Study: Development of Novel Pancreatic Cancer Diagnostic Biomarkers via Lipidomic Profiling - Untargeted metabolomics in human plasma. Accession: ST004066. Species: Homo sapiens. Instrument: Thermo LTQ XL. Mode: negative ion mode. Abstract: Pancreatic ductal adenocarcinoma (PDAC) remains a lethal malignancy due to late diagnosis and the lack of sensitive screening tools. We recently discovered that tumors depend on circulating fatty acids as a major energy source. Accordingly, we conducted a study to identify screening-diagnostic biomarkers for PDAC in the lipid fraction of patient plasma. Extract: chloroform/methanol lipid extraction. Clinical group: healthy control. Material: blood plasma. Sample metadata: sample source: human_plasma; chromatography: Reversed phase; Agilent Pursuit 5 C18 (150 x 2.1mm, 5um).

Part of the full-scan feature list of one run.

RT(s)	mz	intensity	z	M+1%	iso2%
380	285.2	2.1e4	-	-	-
384	187.1	5.0e4	-	-	-
384	157.0	3.8e4	-	-	-
387	733.5	5.7e4	1	39	-
387	774.5	2.3e4	-	-	-
395	129.0	2.1e4	-	-	-
395	103.0	1.8e4	-	-	-
395	239.1	1.8e4	-	-	-
396	824.5	1.0e5	1	51	-
398	155.0	3.9e4	-	-	-
398	111.0	1.8e4	-	-	-
400	181.0	1.7e4	-	-	-
401	800.5	3.0e4	1	50	-
401	826.6	2.0e4	-	-	-
401	251.1	1.3e4	-	-	-
406	747.6	2.9e5	1	43	10
406	737.5	1.4e4	-	-	-
413	850.6	8.2e4	1	46	17
415	762.5	1.8e4	-	-	-
415	513.3	1.7e4	-	-	-
415	539.3	1.5e4	-	-	-
417	103.0	2.8e4	-	-	-
417	776.5	5.1e4	1	46	-
417	773.6	1.6e4	-	-	-
419	582.5	2.6e4	-	-	-
420	250.1	8.5e4	-	-	-
422	826.6	9.5e4	1	55	14
426	852.6	1.0e4	-	-	-
430	129.0	3.1e4	-	-	-
430	804.6	1.7e4	-	-	-
433	802.6	1.4e5	1	47	-
438	187.1	2.6e4	-	-	-
438	251.1	1.4e4	-	-	-
440	187.1	2.5e4	-	-	-
440	138.0	1.8e4	-	-	-
440	131.1	1.5e4	-	-	-
443	852.6	3.0e4	-	-	-
443	111.0	2.3e4	-	-	-
444	163.0	1.7e4	-	-	-
447	722.5	1.2e5	1	44	-
447	495.3	5.2e4	-	-	-
447	395.4	3.9e4	-	-	-
447	423.4	3.5e4	-	-	-
447	127.0	2.9e4	-	-	-
447	293.2	2.7e4	-	-	-
447	437.4	2.7e4	-	-	-
447	764.5	2.7e4	-	-	-
449	409.4	3.3e4	-	-	-
449	828.6	7.4e4	1	49	-
449	469.3	3.7e4	-	-	-
449	381.4	3.4e4	-	-	-
449	299.3	3.1e4	-	-	-
452	748.5	1.0e5	1	52	-
454	113.0	1.5e6	1	2	-
454	130.0	5.0e4	-	-	-
454	181.0	4.7e4	-	-	-
454	229.2	3.5e4	-	-	-
454	141.0	3.4e4	-	-	-
454	257.2	3.3e4	-	-	-
454	271.2	3.2e4	-	-	-
454	698.5	2.8e4	-	-	-
454	139.0	2.8e4	-	-	-
454	131.0	2.6e4	-	-	-
455	313.3	2.5e4	-	-	-
456	157.0	5.2e4	-	-	-
456	187.1	4.2e4	-	-	-
456	201.1	3.7e4	-	-	-
456	243.2	3.4e4	-	-	-
456	293.2	3.4e4	-	-	-
456	285.2	3.0e4	-	-	-
456	215.2	2.9e4	-	-	-
456	327.3	2.6e4	-	-	-
457	159.1	2.9e4	-	-	-
457	219.0	1.7e4	-	-	-
460	812.6	2.2e4	-	-	-
462	91.0	1.8e4	-	-	-
463	775.6	6.8e4	1	51	-
466	778.6	1.9e4	-	-	-
466	878.6	3.0e4	1	50	-
468	115.1	9.4e3	-	-	-
475	804.6	1.3e5	1	48	12
481	103.0	4.2e4	-	-	-
481	129.0	3.8e4	-	-	-
482	250.1	8.9e4	1	16	-
482	854.6	7.0e4	1	50	-
486	239.1	1.8e4	-	-	-
486	215.2	1.3e4	-	-	-
492	832.6	1.7e4	-	-	-
495	91.0	1.6e4	-	-	-
496	830.6	1.2e5	1	48	-
506	187.1	4.3e4	-	-	-
506	157.0	1.8e4	-	-	-
507	249.0	2.4e4	-	-	-
507	293.2	1.9e4	-	-	-
507	271.2	1.6e4	-	-	-
509	103.0	1.9e4	-	-	-
511	750.5	2.9e4	-	-	-
517	111.0	2.0e4	-	-	-
517	129.0	1.8e4	-	-	-
518	856.6	7.5e4	1	51	-
520	163.0	1.7e4	-	-	-
525	219.0	1.8e4	-	-	-
526	138.0	2.4e4	-	-	-
528	159.1	3.5e4	-	-	-
529	249.0	5.1e4	-	-	-
530	201.1	3.5e4	-	-	-
530	215.2	2.5e4	-	-	-
530	157.0	2.4e4	-	-	-
530	175.0	2.4e4	-	-	-
530	293.2	2.0e4	-	-	-
530	271.2	1.9e4	-	-	-
530	173.1	7.8e4	-	-	-
530	187.1	4.6e4	-	-	-
530	243.2	2.2e4	-	-	-
531	229.2	2.7e4	-	-	-
532	113.0	4.2e5	-	-	-
532	181.0	6.9e4	-	-	-
532	103.0	3.6e4	-	-	-
532	257.2	2.2e4	-	-	-
532	130.0	1.9e4	-	-	-
533	145.1	3.7e4	-	-	-
538	803.6	7.1e4	1	44	-
539	219.0	1.4e4	-	-	-
545	239.1	1.9e4	-	-	-
546	111.0	2.2e4	-	-	-
550	829.6	3.0e4	1	57	-
550	103.0	1.4e4	-	-	-
551	129.0	2.0e4	-	-	-
552	832.6	7.8e4	1	48	-
556	855.7	4.7e4	1	58	-
568	243.2	2.2e4	-	-	-
570	215.2	2.5e4	-	-	-
570	293.2	2.3e4	-	-	-
578	139.0	1.9e4	-	-	-
580	105.0	1.9e4	-	-	-
580	157.0	3.4e4	-	-	-
591	187.1	4.0e4	-	-	-
591	139.0	1.7e4	-	-	-
604	113.0	5.8e5	-	-	-
604	201.1	3.4e4	-	-	-
604	843.7	2.7e4	-	-	-
604	243.1	2.6e4	-	-	-
604	257.2	2.3e4	-	-	-
609	181.0	1.1e5	-	-	-
610	130.0	6.0e4	-	-	-
610	187.1	4.1e4	-	-	-
612	170.9	2.1e4	-	-	-
613	243.2	2.2e4	-	-	-
613	249.0	1.1e5	-	-	-
614	238.9	3.2e4	-	-	-
617	103.0	7.2e4	-	-	-
617	316.9	4.1e4	-	-	-
617	105.0	2.5e4	-	-	-
620	175.0	4.6e4	-	-	-
621	227.0	2.4e4	-	-	-
628	831.7	7.3e4	1	52	-
630	91.0	1.9e4	-	-	-
630	163.0	1.6e4	-	-	-
630	129.0	1.4e4	-	-	-
632	857.7	7.8e4	1	52	15
633	111.0	1.7e4	-	-	-
636	131.1	1.2e4	-	-	-
646	215.2	2.1e4	-	-	-
646	293.2	1.6e4	-	-	-
651	243.2	2.0e4	-	-	-
651	257.2	1.8e4	-	-	-
657	666.6	5.8e4	1	44	-
657	138.0	2.2e4	-	-	-
661	692.6	4.6e4	-	-	-
662	656.6	2.5e4	-	-	-
662	682.6	2.4e4	-	-	-
669	243.2	2.3e4	-	-	-
670	257.2	2.1e4	-	-	-
672	215.2	2.4e4	-	-	-
672	157.0	2.1e4	-	-	-
676	105.0	3.0e4	-	-	-
676	130.9	2.4e4	-	-	-
679	682.6	3.0e4	-	-	-
683	692.6	3.3e4	-	-	-
683	170.9	2.6e4	-	-	-
689	243.2	2.5e4	-	-	-
689	257.2	2.4e4	-	-	-
690	229.2	3.2e4	-	-	-
690	139.0	1.9e4	-	-	-
693	293.2	2.1e4	-	-	-
696	845.7	3.0e4	-	-	-
701	215.2	2.5e4	-	-	-
701	157.0	2.3e4	-	-	-
718	680.6	3.7e4	-	-	-
723	670.6	3.8e4	-	-	-
734	103.0	1.0e5	-	-	-
734	130.0	8.5e4	-	-	-
734	105.0	3.4e4	-	-	-
734	130.9	3.3e4	-	-	-
734	306.9	3.2e4	-	-	-
734	316.9	6.7e4	-	-	-
734	170.9	3.2e4	-	-	-
739	238.9	5.1e4	-	-	-
739	242.9	3.4e4	-	-	-
748	139.0	2.1e4	-	-	-
